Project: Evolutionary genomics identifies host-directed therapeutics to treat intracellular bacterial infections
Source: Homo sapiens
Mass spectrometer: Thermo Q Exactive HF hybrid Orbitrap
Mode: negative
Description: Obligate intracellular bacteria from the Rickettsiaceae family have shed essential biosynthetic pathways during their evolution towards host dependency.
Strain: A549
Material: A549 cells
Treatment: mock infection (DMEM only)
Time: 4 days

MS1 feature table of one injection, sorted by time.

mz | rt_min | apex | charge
943.7591 | 8.76 | 3.0e5 | -
938.7606 | 8.77 | 2.2e5 | -
942.7566 | 8.78 | 4.0e5 | -
928.7409 | 8.78 | 3.2e5 | 1
1478.8986 | 8.78 | 1.8e5 | -
890.7247 | 8.79 | 2.3e5 | -
301.7938 | 8.80 | 6.5e5 | -
1482.9283 | 8.82 | 2.2e5 | -
812.6560 | 8.82 | 1.4e6 | -
698.4723 | 8.82 | 1.3e6 | 2
1448.9672 | 8.82 | 1.2e6 | -
349.4878 | 8.82 | 2.7e5 | 2
349.7387 | 8.82 | 2.4e5 | -
1399.1535 | 8.82 | 1.9e5 | -
349.5015 | 8.82 | 1.9e5 | -
1436.9000 | 8.82 | 1.8e5 | 1
1501.9326 | 8.84 | 4.1e5 | 1
1483.9308 | 8.84 | 2.1e5 | 1
1469.9457 | 8.84 | 1.9e5 | 1
813.6595 | 8.85 | 7.4e5 | 1
1505.9132 | 8.85 | 1.8e5 | -
838.6713 | 8.86 | 8.2e5 | 1
1435.8980 | 8.86 | 2.2e5 | -
894.6558 | 8.86 | 2.1e5 | -
1504.9133 | 8.87 | 1.9e5 | -
1447.9612 | 8.88 | 1.5e6 | -
696.6531 | 8.88 | 6.1e5 | 1
686.6244 | 8.88 | 3.2e5 | -
710.6673 | 8.88 | 8.2e5 | 1
1527.9499 | 8.88 | 3.0e5 | -
713.6431 | 8.89 | 1.4e6 | 1
842.6658 | 8.90 | 8.1e5 | 1
1381.9165 | 8.90 | 2.4e5 | -
710.6238 | 8.90 | 1.9e5 | -
687.6267 | 8.90 | 1.9e5 | -
1359.9341 | 8.91 | 1.4e6 | 1
711.4804 | 8.91 | 6.0e5 | 2
738.6462 | 8.91 | 5.1e5 | -
880.6826 | 8.91 | 1.8e5 | 1
367.2441 | 8.91 | 5.6e5 | -
